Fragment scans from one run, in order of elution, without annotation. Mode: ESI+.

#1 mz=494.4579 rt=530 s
m/z (Th) & RA \\
98.9833 & 1000 \\
116.9943 & 101 \\
252.2675 & 58 \\
264.2681 & 442 \\
265.2636 & 69 \\
267.1727 & 189 \\
435.3595 & 159 \\
476.4460 & 120 \\
477.4380 & 63 \\
492.3217 & 49 \\

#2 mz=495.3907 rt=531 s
m/z (Th) & RA \\
98.9839 & 1000 \\
116.9921 & 108 \\
264.2725 & 89 \\
267.1716 & 120 \\
283.1749 & 59 \\
435.3595 & 264 \\
469.1934 & 56 \\
493.1248 & 59 \\
493.2245 & 61 \\
493.5395 & 107 \\

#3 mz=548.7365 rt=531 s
m/z (Th) & RA \\
99.0797 & 138 \\
115.0773 & 348 \\
117.0906 & 1000 \\
118.0925 & 118 \\
135.1016 & 138 \\
146.1144 & 242 \\
175.1331 & 964 \\
176.1429 & 164 \\
204.1568 & 157 \\
233.1707 & 297 \\

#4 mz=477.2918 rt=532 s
m/z (Th) & RA \\
98.9836 & 1000 \\
116.9939 & 84 \\
253.0427 & 45 \\
267.1752 & 121 \\
268.1754 & 49 \\
365.1626 & 52 \\
366.1613 & 21 \\
421.2166 & 22 \\
435.3616 & 215 \\
436.3557 & 32 \\

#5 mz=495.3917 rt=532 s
m/z (Th) & RA \\
98.9843 & 1000 \\
116.9951 & 58 \\
175.1616 & 38 \\
195.1364 & 36 \\
235.1759 & 38 \\
267.1719 & 168 \\
435.3566 & 144 \\
436.3638 & 83 \\
457.3445 & 83 \\
476.4474 & 44 \\

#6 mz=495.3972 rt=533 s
m/z (Th) & RA \\
89.8751 & 31 \\
98.9839 & 1000 \\
100.9624 & 32 \\
116.9936 & 33 \\
207.0766 & 36 \\
267.1768 & 112 \\
433.3950 & 29 \\
435.3565 & 253 \\
457.3445 & 59 \\
493.2211 & 56 \\

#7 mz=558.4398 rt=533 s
m/z (Th) & RA \\
81.0309 & 436 \\
87.0439 & 315 \\
117.0905 & 1000 \\
124.0865 & 913 \\
125.0916 & 299 \\
175.1326 & 832 \\
186.1228 & 456 \\
215.1428 & 349 \\
233.1736 & 235 \\
291.2180 & 272 \\

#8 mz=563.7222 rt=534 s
m/z (Th) & RA \\
81.0331 & 438 \\
115.0744 & 345 \\
117.0919 & 881 \\
175.1323 & 498 \\
215.1451 & 459 \\
282.2791 & 774 \\
310.3112 & 838 \\
560.3746 & 596 \\
561.3265 & 1000 \\
561.3953 & 370 \\

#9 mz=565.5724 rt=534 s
m/z (Th) & RA \\
98.9833 & 190 \\
115.0738 & 193 \\
117.0918 & 341 \\
186.1240 & 160 \\
215.1429 & 322 \\
282.2796 & 1000 \\
283.2866 & 156 \\
309.3312 & 184 \\
310.3069 & 865 \\
311.3102 & 258 \\

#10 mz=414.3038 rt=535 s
m/z (Th) & RA \\
93.0662 & 97 \\
135.1162 & 124 \\
231.2523 & 130 \\
243.1731 & 108 \\
243.2115 & 141 \\
281.1357 & 100 \\
318.2088 & 114 \\
339.2655 & 178 \\
412.4142 & 289 \\
414.3020 & 1000 \\

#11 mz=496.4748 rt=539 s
m/z (Th) & RA \\
98.9839 & 1000 \\
116.9937 & 156 \\
264.2713 & 189 \\
267.1728 & 86 \\
282.2831 & 169 \\
435.3596 & 214 \\
453.3593 & 71 \\
457.3459 & 133 \\
478.4639 & 262 \\
494.5667 & 670 \\

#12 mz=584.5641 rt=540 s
m/z (Th) & RA \\
117.0920 & 226 \\
233.1733 & 285 \\
266.2828 & 293 \\
284.2975 & 237 \\
548.5422 & 721 \\
549.5424 & 191 \\
566.5477 & 1000 \\
567.5522 & 625 \\
582.3666 & 178 \\
582.4056 & 201 \\

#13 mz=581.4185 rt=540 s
m/z (Th) & RA \\
125.1336 & 192 \\
244.1650 & 244 \\
266.2831 & 226 \\
280.2733 & 195 \\
282.2796 & 206 \\
284.2956 & 519 \\
548.5409 & 868 \\
549.5429 & 238 \\
566.5526 & 1000 \\
567.5546 & 373 \\

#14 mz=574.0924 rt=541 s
m/z (Th) & RA \\
87.0472 & 163 \\
115.0738 & 242 \\
117.0896 & 1000 \\
175.1326 & 591 \\
186.1263 & 363 \\
215.1499 & 158 \\
233.1761 & 449 \\
244.1665 & 207 \\
291.2165 & 251 \\
331.2071 & 191 \\

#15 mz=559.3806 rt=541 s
m/z (Th) & RA \\
124.0859 & 1000 \\
185.1211 & 230 \\
190.9022 & 174 \\
262.2577 & 226 \\
310.3151 & 261 \\
451.8693 & 174 \\
458.2805 & 222 \\
556.4269 & 200 \\
557.4443 & 226 \\
559.3792 & 491 \\

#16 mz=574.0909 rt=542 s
m/z (Th) & RA \\
81.0315 & 378 \\
87.0435 & 241 \\
117.0896 & 990 \\
157.1037 & 333 \\
175.1329 & 978 \\
186.1231 & 1000 \\
215.1452 & 622 \\
233.1801 & 559 \\
291.2147 & 384 \\
572.0439 & 181 \\

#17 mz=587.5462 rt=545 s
m/z (Th) & RA \\
117.0898 & 89 \\
119.0830 & 32 \\
175.1352 & 70 \\
233.1807 & 47 \\
243.9413 & 29 \\
273.1894 & 29 \\
558.0180 & 51 \\
561.3641 & 37 \\
585.4620 & 32 \\
587.5486 & 1000 \\

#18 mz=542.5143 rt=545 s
m/z (Th) & RA \\
87.0439 & 640 \\
106.0871 & 213 \\
117.0939 & 451 \\
523.4599 & 238 \\
524.5181 & 268 \\
539.3737 & 274 \\
539.4313 & 445 \\
540.4362 & 238 \\
540.5315 & 329 \\
542.5184 & 1000 \\

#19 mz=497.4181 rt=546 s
m/z (Th) & RA \\
98.9839 & 1000 \\
116.9956 & 151 \\
267.1749 & 272 \\
435.3539 & 134 \\
457.3467 & 255 \\
494.3681 & 78 \\
494.5694 & 565 \\
495.4053 & 68 \\
495.5697 & 229 \\
497.4154 & 182 \\

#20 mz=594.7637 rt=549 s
m/z (Th) & RA \\
87.0434 & 162 \\
117.0905 & 1000 \\
146.1108 & 127 \\
175.1306 & 400 \\
186.1234 & 271 \\
233.1730 & 291 \\
244.1646 & 133 \\
291.2153 & 194 \\
310.3101 & 538 \\
311.3158 & 176 \\

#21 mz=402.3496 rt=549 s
m/z (Th) & RA \\
128.1509 & 80 \\
136.0553 & 133 \\
137.0591 & 273 \\
150.0682 & 117 \\
177.0898 & 448 \\
178.0942 & 57 \\
191.1068 & 96 \\
302.1203 & 74 \\
400.2791 & 64 \\
402.3511 & 1000 \\

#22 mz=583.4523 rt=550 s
m/z (Th) & RA \\
117.0925 & 65 \\
175.1329 & 46 \\
244.1630 & 42 \\
375.1722 & 40 \\
558.0176 & 42 \\
580.5391 & 68 \\
581.4232 & 60 \\
581.5106 & 44 \\
581.5479 & 42 \\
583.4542 & 1000 \\

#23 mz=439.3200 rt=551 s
m/z (Th) & RA \\
87.0447 & 26 \\
98.9837 & 1000 \\
100.9865 & 82 \\
116.9942 & 102 \\
173.0205 & 48 \\
423.3479 & 23 \\
436.3695 & 30 \\
437.2008 & 24 \\
437.2346 & 37 \\
439.3152 & 232 \\

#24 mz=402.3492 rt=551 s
m/z (Th) & RA \\
121.0630 & 16 \\
136.0520 & 83 \\
137.0591 & 268 \\
138.0675 & 115 \\
150.0710 & 33 \\
163.0745 & 38 \\
177.0923 & 187 \\
191.1097 & 14 \\
400.2680 & 15 \\
402.3501 & 1000 \\

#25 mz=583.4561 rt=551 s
m/z (Th) & RA \\
175.1325 & 109 \\
176.1361 & 69 \\
186.1302 & 52 \\
233.1731 & 90 \\
282.2760 & 52 \\
325.2198 & 51 \\
564.5380 & 51 \\
581.4133 & 103 \\
581.5722 & 59 \\
583.4540 & 1000 \\

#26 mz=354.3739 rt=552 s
m/z (Th) & RA \\
161.1348 & 84 \\
167.0345 & 107 \\
186.1879 & 73 \\
239.7733 & 89 \\
283.0468 & 105 \\
321.3040 & 84 \\
338.3328 & 68 \\
350.3042 & 84 \\
352.3245 & 79 \\
354.3752 & 1000 \\

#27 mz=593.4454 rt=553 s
m/z (Th) & RA \\
81.0307 & 213 \\
117.0918 & 1000 \\
118.0930 & 167 \\
175.1328 & 871 \\
176.1355 & 217 \\
186.1237 & 460 \\
215.1437 & 217 \\
233.1769 & 353 \\
310.3176 & 443 \\
327.3301 & 200 \\

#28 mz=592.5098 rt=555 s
m/z (Th) & RA \\
81.0305 & 194 \\
117.0910 & 1000 \\
175.1318 & 604 \\
186.1236 & 447 \\
215.1466 & 207 \\
233.1756 & 363 \\
264.2690 & 483 \\
291.2189 & 270 \\
310.3167 & 215 \\
349.2646 & 186 \\

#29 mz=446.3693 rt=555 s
m/z (Th) & RA \\
149.0226 & 1000 \\
165.0625 & 430 \\
165.0879 & 355 \\
341.2050 & 456 \\
347.2660 & 519 \\
360.0421 & 836 \\
399.2388 & 392 \\
417.3797 & 405 \\
444.3388 & 506 \\
446.3684 & 367 \\

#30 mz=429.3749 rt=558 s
m/z (Th) & RA \\
97.1068 & 89 \\
133.1004 & 94 \\
165.0916 & 254 \\
179.0951 & 169 \\
277.1810 & 103 \\
411.3622 & 91 \\
411.4057 & 117 \\
427.3015 & 1000 \\
427.3625 & 91 \\
429.3776 & 523 \\

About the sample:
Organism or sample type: Homo sapiens
Acquired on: maXis impact HD
Run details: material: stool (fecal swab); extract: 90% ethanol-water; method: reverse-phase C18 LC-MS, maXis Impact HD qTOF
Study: American Gut Phase 1 - Metabolomics
